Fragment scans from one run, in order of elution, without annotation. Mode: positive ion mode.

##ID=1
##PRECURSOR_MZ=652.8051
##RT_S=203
129.103 (22)
147.113 (10)
201.083 (6)
226.116 (9)
244.127 (11)
258.147 (9)
337.142 (6)
344.126 (10)
415.165 (8)
652.803 (100)
//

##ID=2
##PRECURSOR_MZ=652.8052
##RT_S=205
129.103 (24)
130.086 (8)
147.111 (6)
213.084 (5)
226.118 (17)
258.145 (9)
276.153 (6)
344.126 (11)
544.205 (12)
652.805 (100)
//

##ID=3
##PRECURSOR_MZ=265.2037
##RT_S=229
198.156 (12)
205.164 (2)
206.172 (4)
207.162 (6)
214.169 (3)
235.175 (14)
244.180 (50)
245.182 (2)
256.195 (3)
265.204 (100)
//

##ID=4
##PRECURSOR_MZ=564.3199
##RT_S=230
129.101 (100)
133.086 (26)
213.087 (37)
215.141 (20)
226.118 (54)
240.133 (46)
262.138 (24)
344.128 (26)
409.208 (34)
547.332 (41)
//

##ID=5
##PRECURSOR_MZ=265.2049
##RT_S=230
198.156 (17)
205.163 (2)
206.171 (5)
207.161 (8)
214.169 (3)
235.174 (16)
244.180 (59)
245.182 (3)
256.199 (4)
265.204 (100)
//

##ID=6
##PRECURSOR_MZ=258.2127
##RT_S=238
100.110 (5)
147.115 (2)
167.082 (3)
249.211 (5)
258.214 (100)
//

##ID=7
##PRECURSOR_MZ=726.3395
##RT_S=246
129.103 (32)
130.106 (7)
226.117 (20)
240.132 (17)
244.127 (9)
294.179 (15)
344.124 (5)
544.209 (13)
657.296 (5)
726.340 (100)
//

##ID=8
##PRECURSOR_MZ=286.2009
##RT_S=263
144.105 (6)
227.128 (19)
286.202 (100)
//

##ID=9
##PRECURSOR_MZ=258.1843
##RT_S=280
135.078 (8)
144.056 (7)
147.082 (12)
171.079 (19)
173.095 (11)
212.118 (10)
213.127 (24)
214.134 (9)
215.142 (22)
258.183 (100)
//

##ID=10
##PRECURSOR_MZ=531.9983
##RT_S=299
132.042 (3)
143.082 (100)
160.042 (17)
274.118 (3)
302.116 (10)
359.135 (10)
376.095 (3)
490.179 (3)
518.170 (30)
519.158 (2)
//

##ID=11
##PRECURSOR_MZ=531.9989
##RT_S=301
114.035 (5)
115.053 (5)
132.044 (3)
143.082 (100)
160.044 (20)
274.123 (5)
302.115 (7)
359.135 (12)
490.160 (3)
518.167 (27)
//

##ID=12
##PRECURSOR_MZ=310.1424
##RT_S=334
117.069 (3)
148.113 (29)
149.117 (3)
183.066 (2)
310.141 (100)
//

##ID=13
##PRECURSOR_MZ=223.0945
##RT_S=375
121.028 (9)
149.024 (100)
150.027 (12)
177.054 (16)
178.057 (3)
//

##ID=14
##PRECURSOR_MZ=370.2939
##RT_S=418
368.280 (14)
370.295 (100)
//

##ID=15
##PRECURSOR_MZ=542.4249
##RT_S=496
133.086 (17)
177.110 (13)
221.136 (9)
243.232 (10)
287.256 (8)
309.194 (11)
371.226 (15)
525.398 (88)
526.402 (32)
542.424 (100)
//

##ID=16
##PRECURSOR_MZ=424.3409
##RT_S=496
144.103 (5)
363.245 (18)
364.250 (6)
365.266 (10)
422.315 (11)
424.340 (100)
//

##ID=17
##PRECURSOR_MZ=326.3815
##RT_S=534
184.206 (5)
186.223 (40)
187.225 (6)
326.380 (100)
//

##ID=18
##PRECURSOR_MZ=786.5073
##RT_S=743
124.087 (8)
175.146 (9)
184.072 (68)
313.274 (9)
337.272 (100)
339.288 (62)
361.272 (12)
599.503 (60)
600.503 (17)
786.506 (15)
//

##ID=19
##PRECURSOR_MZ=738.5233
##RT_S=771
237.218 (9)
311.256 (9)
312.260 (12)
313.271 (11)
549.485 (100)
550.490 (31)
599.498 (6)
600.498 (5)
//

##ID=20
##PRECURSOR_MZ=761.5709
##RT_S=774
184.073 (10)
263.235 (4)
311.259 (4)
337.273 (10)
338.281 (4)
339.284 (4)
573.483 (4)
575.502 (100)
576.503 (29)
//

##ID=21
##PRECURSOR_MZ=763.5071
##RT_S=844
149.132 (7)
164.005 (7)
184.071 (8)
265.255 (11)
313.274 (9)
339.288 (11)
575.503 (6)
577.518 (100)
578.522 (32)
622.492 (7)
//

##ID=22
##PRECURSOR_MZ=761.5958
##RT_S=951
184.073 (100)
185.077 (12)
575.498 (11)
577.508 (6)
757.555 (20)
758.563 (14)
759.556 (4)
//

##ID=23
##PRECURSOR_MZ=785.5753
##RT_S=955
98.982 (4)
125.000 (3)
184.073 (100)
185.076 (13)
186.075 (3)
781.546 (4)
782.566 (23)
783.568 (21)
785.576 (3)
//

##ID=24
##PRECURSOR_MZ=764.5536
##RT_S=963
121.100 (7)
164.008 (6)
184.074 (100)
339.289 (6)
577.518 (19)
578.518 (7)
601.514 (7)
625.520 (10)
626.510 (6)
764.555 (32)
//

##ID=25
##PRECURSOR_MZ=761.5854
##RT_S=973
125.001 (3)
184.074 (100)
185.077 (16)
186.077 (5)
575.503 (4)
577.494 (4)
577.526 (3)
757.560 (36)
758.563 (28)
759.569 (11)
//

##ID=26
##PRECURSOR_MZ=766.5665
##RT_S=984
146.981 (4)
184.073 (100)
185.072 (4)
265.250 (6)
577.512 (18)
578.525 (5)
625.512 (6)
627.535 (6)
628.530 (5)
766.568 (24)
//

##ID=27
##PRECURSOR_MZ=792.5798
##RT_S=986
125.001 (6)
146.980 (5)
184.073 (100)
185.077 (6)
603.529 (13)
604.525 (5)
782.560 (12)
789.614 (4)
790.570 (12)
792.589 (19)
//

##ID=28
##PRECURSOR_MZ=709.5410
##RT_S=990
125.000 (5)
184.073 (100)
185.076 (10)
186.081 (7)
705.591 (4)
706.538 (38)
707.544 (23)
707.864 (3)
709.536 (3)
//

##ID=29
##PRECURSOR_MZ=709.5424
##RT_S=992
125.002 (2)
184.074 (100)
185.076 (12)
186.077 (3)
706.538 (39)
707.539 (22)
//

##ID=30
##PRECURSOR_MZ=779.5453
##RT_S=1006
184.072 (100)
185.074 (3)
//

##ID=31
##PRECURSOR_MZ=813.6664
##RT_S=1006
125.000 (7)
184.071 (100)
185.074 (20)
186.080 (9)
627.537 (4)
808.535 (3)
808.590 (4)
809.575 (45)
810.579 (26)
811.574 (11)
//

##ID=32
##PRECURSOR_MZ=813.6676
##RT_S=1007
124.999 (10)
184.070 (100)
185.074 (17)
186.074 (7)
627.524 (4)
809.576 (28)
810.583 (30)
811.580 (7)
//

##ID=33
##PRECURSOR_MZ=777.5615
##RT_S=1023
124.998 (8)
146.979 (5)
184.072 (100)
339.294 (5)
732.557 (7)
754.536 (6)
755.526 (6)
774.636 (5)
//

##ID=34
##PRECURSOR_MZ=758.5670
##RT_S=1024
146.981 (6)
184.073 (100)
185.075 (7)
549.484 (2)
754.534 (5)
755.535 (4)
756.544 (5)
758.568 (23)
//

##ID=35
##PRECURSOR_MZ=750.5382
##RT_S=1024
146.983 (100)
184.073 (41)
549.484 (53)
571.473 (70)
695.458 (15)
748.518 (15)
//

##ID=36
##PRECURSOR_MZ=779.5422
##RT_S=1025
184.073 (100)
185.076 (4)
//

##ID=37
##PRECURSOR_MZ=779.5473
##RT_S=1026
146.981 (3)
184.074 (100)
185.075 (5)
//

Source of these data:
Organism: Homo sapiens
Instrument: maXis
Sample: clinical group: cystic fibrosis; material: lung tissue; extract: ethyl acetate:methanol:water 2:2:1
Title: Cystic Fibrosis Human lung tissue
